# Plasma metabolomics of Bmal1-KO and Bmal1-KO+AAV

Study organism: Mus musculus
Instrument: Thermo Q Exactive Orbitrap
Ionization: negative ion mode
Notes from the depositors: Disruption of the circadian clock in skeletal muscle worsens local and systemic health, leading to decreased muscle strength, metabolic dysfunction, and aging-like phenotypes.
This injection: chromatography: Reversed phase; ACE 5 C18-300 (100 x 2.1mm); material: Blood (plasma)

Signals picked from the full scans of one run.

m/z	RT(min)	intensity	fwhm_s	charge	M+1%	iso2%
251.077	1.73	1.0e5	4	1	12	-
139.051	1.74	6.2e5	4	1	7	2
119.035	1.74	3.9e5	4	1	5	3
217.082	1.74	2.6e5	4	1	9	-
144.078	1.75	8.5e5	3	1	7	-
212.065	1.75	1.3e5	3	-	-	-
130.051	1.76	6.9e5	4	1	5	-
285.070	1.76	1.9e5	4	1	12	-
332.110	1.77	4.0e5	4	1	15	-
241.044	1.77	3.8e5	4	-	-	-
202.072	1.77	5.4e5	4	1	8	-
292.103	1.77	5.3e5	4	1	12	3
278.054	1.77	5.2e5	3	1	11	35
238.048	1.77	4.6e5	4	1	10	33
102.956	1.77	4.3e5	1	-	-	-
248.077	1.77	2.4e5	4	1	13	-
92.927	1.77	1.8e5	1	-	-	-
258.059	1.77	1.6e5	4	-	-	-
104.953	1.77	1.5e5	1	-	-	-
94.925	1.77	1.4e5	1	-	-	-
231.014	1.77	1.3e5	3	-	-	-
127.051	1.78	1.0e5	4	-	-	-
197.006	1.79	1.7e5	4	-	-	-
173.986	1.79	6.6e5	3	1	6	4
187.108	1.80	4.0e5	3	1	8	-
158.978	1.80	2.1e5	23	1	15	-
241.032	1.80	1.5e5	4	-	-	-
346.055	1.80	8.5e5	3	1	11	2
310.096	1.80	1.9e5	4	-	-	-
158.045	1.80	1.5e5	4	1	8	-
203.997	1.82	6.0e5	3	1	6	4
243.048	1.83	2.0e5	3	1	9	-
199.022	1.84	1.8e5	4	1	8	-
259.056	1.84	7.9e5	9	-	-	-
270.059	1.84	3.1e5	3	1	11	-
281.039	1.84	1.3e5	10	-	-	-
173.994	1.85	2.6e5	4	-	-	-
185.056	1.86	1.5e5	5	1	9	-
255.059	1.86	8.2e5	3	1	8	1
115.003	1.86	1.5e5	4	-	-	-
189.040	1.86	1.4e5	4	-	-	-
252.009	1.86	1.3e5	5	1	8	-
296.098	1.87	2.3e5	5	-	-	-
256.130	1.88	1.7e5	4	1	12	-
157.025	1.88	1.4e5	5	-	-	-
228.048	1.89	7.4e5	7	-	-	-
213.051	1.89	3.8e5	4	1	9	-
272.125	1.89	1.2e5	5	1	13	-
231.062	1.90	4.7e5	5	1	9	-
171.027	1.91	3.5e5	3	1	6	-
173.009	1.91	1.6e5	4	1	7	-
350.108	1.91	1.0e5	4	1	15	-
146.938	1.92	1.8e5	23	-	-	-
272.075	1.92	1.4e5	3	1	12	-
201.038	1.92	5.7e5	4	1	6	-
269.087	1.93	2.0e5	4	1	12	-
174.956	1.93	6.8e5	22	1	4	1
178.977	1.93	2.3e5	24	-	-	-
180.973	1.93	1.3e5	21	-	-	-
190.928	1.94	1.8e5	22	-	-	-
269.039	1.94	2.5e5	7	1	9	-
240.048	1.95	3.7e5	3	1	7	-
264.009	1.95	1.1e5	3	-	-	-
279.059	1.96	6.0e5	2	1	12	-
185.994	1.96	2.6e5	3	-	-	-
138.019	1.96	2.6e5	3	1	9	-
160.842	1.96	1.9e5	1	-	-	-
162.839	1.96	1.5e5	2	-	-	-
165.005	1.97	3.4e5	2	-	-	-
257.992	1.97	1.3e5	3	-	-	-
352.076	1.97	1.0e5	2	1	14	-
153.030	1.97	1.2e5	3	-	-	-
147.030	1.97	4.0e5	3	1	7	-
257.077	1.97	3.3e5	2	1	12	-
206.996	1.97	2.9e5	3	-	-	-
220.028	1.97	1.8e5	2	-	-	-
253.092	1.98	8.4e5	3	1	11	-
508.055	1.99	1.3e5	2	1	14	-
296.063	2.00	4.0e5	3	1	14	-
286.969	2.00	1.2e5	6	-	-	-
369.079	2.00	2.7e5	6	-	-	-
359.033	2.00	1.5e5	3	-	-	-
229.021	2.01	1.8e5	3	-	-	-
548.042	2.01	1.1e5	4	-	-	-
124.015	2.01	5.6e5	4	1	4	-
90.027	2.01	3.2e5	6	-	-	-
503.078	2.01	2.2e5	2	1	8	-
541.023	2.01	1.6e5	3	-	-	-
257.016	2.01	7.8e5	4	1	8	-
166.013	2.01	6.0e5	4	-	-	-
183.015	2.01	4.0e5	4	-	-	-
373.005	2.01	3.7e5	4	1	18	-
547.040	2.02	4.9e5	4	-	-	-
525.058	2.02	4.5e5	3	1	23	-
278.998	2.02	2.6e5	4	-	-	-
693.087	2.02	1.6e5	3	1	33	-
459.111	2.02	1.3e5	4	-	-	-
264.988	2.02	4.6e5	4	-	-	-
166.794	2.02	1.9e5	1	-	-	-
419.000	2.02	1.7e5	4	-	-	-
425.017	2.02	1.2e5	4	-	-	-
173.081	2.03	2.8e5	4	-	-	-
117.038	2.03	2.3e5	4	-	-	-
379.012	2.03	1.2e5	5	-	-	-
296.978	2.04	2.2e5	6	-	-	-
306.045	2.04	3.1e5	3	1	12	-
279.034	2.04	2.2e5	7	-	-	-
391.061	2.04	1.4e5	4	1	13	-
399.090	2.04	1.3e5	3	-	-	-
312.951	2.04	1.1e5	5	-	-	-
224.979	2.05	2.4e5	7	-	-	-
288.120	2.05	1.4e5	3	1	9	-
381.029	2.06	5.7e5	3	1	12	-
359.049	2.06	1.8e5	3	1	14	-
302.996	2.06	1.1e5	4	-	-	-
203.997	2.06	1.0e5	4	-	-	-
231.062	2.06	4.7e5	6	-	-	-
184.022	2.06	4.1e5	3	1	7	-
173.009	2.07	1.9e5	4	1	8	-
111.008	2.07	6.3e5	4	1	7	-
129.067	2.07	1.9e5	5	-	-	-
166.051	2.07	7.9e5	3	-	-	-
269.039	2.08	2.3e5	4	1	10	-
405.028	2.08	1.1e5	3	-	-	-
213.001	2.09	2.4e5	4	1	7	-
259.007	2.09	2.0e5	4	-	-	-
142.998	2.09	1.6e5	3	1	6	-
280.988	2.09	1.3e5	4	-	-	-
90.027	2.09	2.6e5	2	-	-	-
313.065	2.10	1.7e5	30	-	-	-
228.135	2.10	1.4e5	3	1	10	-
160.842	2.11	2.3e5	3	-	-	-
162.839	2.11	2.3e5	3	-	-	-
145.062	2.11	1.9e5	3	1	6	-
92.927	2.12	6.0e5	1	-	-	-
187.042	2.12	5.8e5	1	-	-	-
269.087	2.12	5.5e5	1	-	-	-
225.061	2.12	3.6e5	1	1	9	-
102.956	2.12	3.4e5	2	-	-	-
143.035	2.12	2.2e5	1	-	-	-
208.965	2.12	2.0e5	3	-	-	-
331.070	2.12	1.7e5	2	-	-	-
119.035	2.12	1.5e5	1	-	-	-
104.954	2.12	1.4e5	1	-	-	-
218.994	2.12	5.0e5	3	1	7	5
78.985	2.12	2.8e5	4	-	-	-
230.050	2.12	1.3e5	5	-	-	-
198.038	2.13	1.9e5	6	-	-	-
263.020	2.13	1.4e5	4	1	8	-
174.956	2.14	7.1e5	14	-	-	-
137.035	2.14	7.1e5	3	1	7	1
158.978	2.14	2.3e5	14	-	-	-
269.087	2.15	3.2e5	1	1	10	-
187.042	2.15	1.4e5	1	-	-	-
146.983	2.15	2.4e5	2	-	-	-
180.973	2.15	1.7e5	12	-	-	-
128.959	2.15	1.1e5	4	-	-	-
132.012	2.16	1.0e5	7	-	-	-
201.038	2.16	2.1e5	4	1	8	-
157.012	2.17	5.7e5	13	1	5	-
187.072	2.17	8.4e5	5	1	8	-
178.977	2.17	2.6e5	14	1	4	-
229.082	2.17	1.4e5	4	-	-	-
146.938	2.18	2.1e5	14	-	-	-
197.984	2.18	1.2e5	6	-	-	-
190.928	2.18	1.9e5	14	-	-	-
169.048	2.18	1.3e5	3	1	6	-
153.067	2.19	1.7e5	3	1	8	-
125.022	2.19	2.1e5	4	1	5	-
158.046	2.20	1.9e5	4	1	8	-
217.029	2.22	4.5e5	1	-	-	-
172.962	2.22	1.9e5	4	1	5	-
269.088	2.22	1.8e5	1	-	-	-
232.046	2.23	2.1e5	6	-	-	-
214.035	2.23	1.3e5	6	-	-	-
227.017	2.23	1.1e5	5	1	8	-
182.991	2.23	8.1e5	4	1	6	-
71.013	2.23	2.7e5	4	1	4	-
252.996	2.23	1.6e5	3	1	11	-
231.014	2.24	1.1e5	3	1	10	-
129.019	2.25	2.5e5	4	1	5	-
160.842	2.26	6.9e5	4	1	3	93
164.836	2.26	2.0e5	4	1	4	13
215.067	2.26	2.4e5	4	1	9	-
173.081	2.27	1.0e5	4	-	-	-
185.056	2.27	6.0e5	6	1	7	1
251.028	2.27	5.4e5	6	1	10	1
175.024	2.27	2.2e5	7	1	7	-
241.032	2.28	2.5e5	3	1	9	-
215.054	2.29	5.3e5	3	1	8	-
160.998	2.29	5.9e5	6	1	5	-
188.017	2.29	1.6e5	3	1	10	-
239.014	2.30	3.2e5	6	-	-	-
232.997	2.30	3.8e5	6	-	-	-
90.027	2.30	2.8e5	10	-	-	-
202.964	2.30	2.6e5	4	-	-	-
283.103	2.30	1.6e5	4	1	15	-
275.062	2.30	1.5e5	3	1	24	-
261.006	2.30	1.5e5	2	1	9	-
297.056	2.31	4.1e5	4	1	12	-
